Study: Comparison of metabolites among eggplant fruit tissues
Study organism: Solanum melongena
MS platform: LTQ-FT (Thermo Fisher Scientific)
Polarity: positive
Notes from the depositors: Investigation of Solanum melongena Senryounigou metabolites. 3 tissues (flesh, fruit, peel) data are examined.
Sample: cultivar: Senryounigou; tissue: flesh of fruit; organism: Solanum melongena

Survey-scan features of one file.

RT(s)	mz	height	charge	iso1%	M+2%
1053	400.160	3.9e3	-	-	-
1055	355.102	4.1e5	1	18	2
1055	355.094	5.8e4	1	17	3
1055	177.550	1.2e4	2	22	-
1055	177.551	8.4e3	2	31	-
1055	177.546	5.6e3	-	-	-
1055	177.545	5.1e3	-	-	-
1055	391.284	3.9e3	-	-	-
1057	177.548	1.6e4	2	17	-
1057	709.197	8.8e3	1	47	-
1057	726.190	5.3e3	1	45	-
1057	372.120	3.1e3	-	-	-
1059	177.552	5.7e3	-	-	-
1059	726.242	5.6e3	-	-	-
1059	726.259	4.1e3	-	-	-
1059	728.674	3.1e3	-	-	-
1062	963.377	4.8e3	-	-	-
1069	235.181	7.5e3	-	-	-
1082	603.218	1.3e4	1	33	-
1085	235.181	8.2e3	-	-	-
1088	724.209	1.1e4	1	37	17
1093	707.181	1.9e4	1	49	21
1093	707.149	4.1e3	1	37	-
1093	470.229	3.8e3	-	-	-
1093	707.192	3.6e3	-	-	-
1093	707.116	2.9e3	1	35	-
1102	235.181	7.9e3	-	-	-
1105	441.103	1.2e4	1	43	-
1105	458.129	7.1e3	-	-	-
1110	387.202	3.8e3	-	-	-
1119	235.180	9.0e3	1	16	-
1119	603.219	3.6e3	-	-	-
1124	385.114	7.9e3	-	-	-
1127	380.032	7.2e3	1	18	-
1140	235.180	1.0e4	-	-	-
1140	1069.696	9.8e3	-	-	-
1143	1069.362	1.1e4	1	61	-
1143	1070.030	8.9e3	-	-	-
1151	375.144	3.1e3	-	-	-
1153	900.496	3.1e4	1	48	20
1153	707.181	5.9e3	1	53	-
1153	900.528	4.6e3	1	48	-
1153	900.553	4.1e3	-	-	-
1153	724.209	3.4e3	1	27	-
1156	900.441	5.0e3	-	-	-
1156	900.389	3.3e3	-	-	-
1164	235.181	9.6e3	-	-	-
1169	235.180	1.1e4	-	-	-
1172	339.108	1.0e4	-	-	-
1172	380.032	7.3e3	-	-	-
1177	884.500	8.6e4	1	53	15
1193	785.321	3.7e4	-	-	-
1193	785.521	3.5e4	-	-	-
1193	785.121	3.5e4	-	-	-
1193	981.400	3.5e4	1	13	-
1193	981.149	3.1e4	2	93	-
1193	785.722	2.2e4	-	-	-
1193	981.900	1.9e4	-	-	-
1193	785.922	1.7e4	-	-	-
1193	784.920	1.7e4	-	-	-
1193	980.898	1.5e4	-	-	-
1193	235.180	1.2e4	1	8	-
1193	785.345	5.1e3	-	-	-
1193	785.545	4.4e3	-	-	-
1203	754.256	1.2e4	1	32	-
1203	369.109	8.6e3	-	-	-
1203	707.181	7.8e3	1	55	20
1203	369.100	5.9e3	1	15	-
1203	724.209	5.2e3	1	47	-
1203	369.124	4.6e3	-	-	-
1205	369.118	4.2e4	1	10	-
1205	386.145	6.4e3	-	-	-
1205	977.392	4.2e3	1	51	-
1218	970.501	2.3e4	1	45	-
1218	970.439	3.9e3	-	-	-
1234	866.490	4.5e3	-	-	-
1239	235.180	1.1e4	-	-	-
1251	884.502	3.3e3	-	-	-
1258	1140.657	4.1e3	-	-	-
1266	1118.690	3.2e3	-	-	-
1270	376.029	2.9e3	1	24	-
1275	609.295	3.9e3	-	-	-
1275	609.307	3.0e3	1	36	-
1280	446.145	6.1e3	-	-	-
1282	878.454	2.9e4	1	47	-
1282	235.181	1.3e4	1	4	-
1282	379.039	3.1e3	-	-	-
1292	235.182	9.3e3	-	-	-
1300	862.437	1.4e4	1	68	-
1302	862.459	2.0e5	1	46	11
1302	431.217	8.6e3	-	-	-
1302	431.230	7.9e3	-	-	-
1302	431.224	7.3e3	-	-	-
1327	517.134	3.2e4	1	29	-
1327	235.180	1.2e4	1	18	-
1327	380.032	8.5e3	-	-	-
1329	884.527	1.0e5	1	31	8
1329	885.580	9.0e3	1	30	-
1329	442.233	7.4e3	-	-	-
1329	884.264	4.9e3	-	-	-
1329	609.217	4.8e3	-	-	-
1329	294.832	3.8e3	-	-	-
1329	517.153	3.3e3	-	-	-
1331	884.500	7.0e5	1	48	14
1331	722.447	4.4e4	1	37	-
1331	442.239	3.2e4	2	43	-
1331	442.245	2.7e4	2	48	-
1331	576.390	2.7e4	1	27	-
1331	442.252	2.2e4	2	48	-
1331	442.220	8.7e3	2	52	-
1331	442.265	7.7e3	2	43	-
1331	442.260	7.2e3	2	46	-
1331	442.214	7.0e3	2	49	-
1331	414.337	6.9e3	-	-	-
1331	442.227	5.9e3	2	46	-
1331	885.379	5.8e3	-	-	-
1331	442.271	4.2e3	-	-	-
1331	885.615	4.1e3	-	-	-
1334	1000.548	3.0e4	1	55	-
1341	948.460	9.3e4	1	47	12
1341	474.223	4.7e3	-	-	-
1344	625.276	4.0e3	-	-	-
1351	1047.467	1.6e4	1	56	-
1351	1047.577	1.1e4	-	-	-
1351	1047.611	8.5e3	1	67	-
1351	1047.393	7.5e3	-	-	-
1353	1047.537	1.3e5	1	57	20
1353	1082.575	2.1e4	1	55	-
1353	885.485	8.3e3	-	-	-
1353	379.038	3.4e3	-	-	-
1355	975.540	8.6e3	-	-	-
1355	868.642	5.6e3	-	-	-
1355	868.277	5.5e3	3	230	-
1355	868.258	4.9e3	-	-	-
1355	434.273	3.8e3	-	-	-
1355	722.483	3.2e3	-	-	-
1355	868.671	3.0e3	-	-	-
1355	1118.811	3.0e3	1	90	-
1357	868.505	1.4e6	1	51	19
1357	868.529	2.6e5	1	40	9
1357	434.241	4.5e4	2	55	-
1357	434.255	3.7e4	2	39	-
1357	576.389	3.3e4	1	22	-
1357	722.447	3.0e4	1	26	-
1357	434.247	2.7e4	2	61	-
1357	434.266	2.1e4	2	35	-
1357	434.223	1.8e4	2	48	-
1357	1101.698	1.6e4	-	-	-
1357	434.217	1.6e4	2	50	-
1357	434.262	1.2e4	2	43	-
1357	434.229	1.1e4	2	59	-
1357	289.489	9.1e3	-	-	-
1357	434.738	8.6e3	-	-	-
1357	289.495	6.6e3	-	-	-
1357	289.487	6.6e3	-	-	-
1357	869.639	6.3e3	-	-	-
1357	869.263	6.0e3	3	199	-
1357	391.284	5.3e3	-	-	-
1357	289.506	5.2e3	-	-	-
1357	1494.485	5.1e3	-	-	-
1357	434.710	5.0e3	-	-	-
1357	869.284	5.0e3	3	157	-
1357	289.498	3.9e3	-	-	-
1357	869.659	3.9e3	-	-	-
1357	289.837	3.8e3	-	-	-
1357	289.479	3.7e3	-	-	-
1357	810.440	3.7e3	-	-	-
1357	551.352	3.1e3	-	-	-
1358	609.281	3.6e4	1	25	-
1358	376.038	1.7e4	-	-	-
1358	235.180	1.6e4	-	-	-
1358	378.035	1.4e4	-	-	-
1358	539.624	3.4e3	-	-	-
1358	359.742	3.2e3	-	-	-
1360	810.416	2.0e4	2	91	-
1366	515.773	1.2e4	2	35	-
1366	343.849	5.7e3	-	-	-
1366	516.274	4.6e3	-	-	-
1366	515.789	4.5e3	2	44	-
1366	515.729	4.4e3	2	59	-
1366	515.739	4.2e3	2	45	-
1366	343.835	3.0e3	-	-	-
1366	343.832	3.0e3	-	-	-
1368	1031.543	4.2e5	1	54	17
1368	1031.581	6.1e4	1	45	16
1368	1066.580	3.0e4	1	55	18
1368	1118.724	2.0e4	-	-	-
1368	515.755	2.0e4	2	53	-
1368	515.764	1.8e4	2	52	-
1368	1067.082	8.8e3	2	187	-
1368	739.428	5.7e3	-	-	-
1368	515.778	5.3e3	2	82	-
1368	1066.505	5.2e3	-	-	-
1368	515.792	5.1e3	2	38	-
1368	1032.349	3.8e3	3	104	-
1368	515.720	3.4e3	-	-	-
1368	343.838	3.3e3	-	-	-
1368	1048.571	3.1e3	-	-	-
1368	1040.054	3.1e3	2	154	-
1368	1032.725	2.9e3	-	-	-
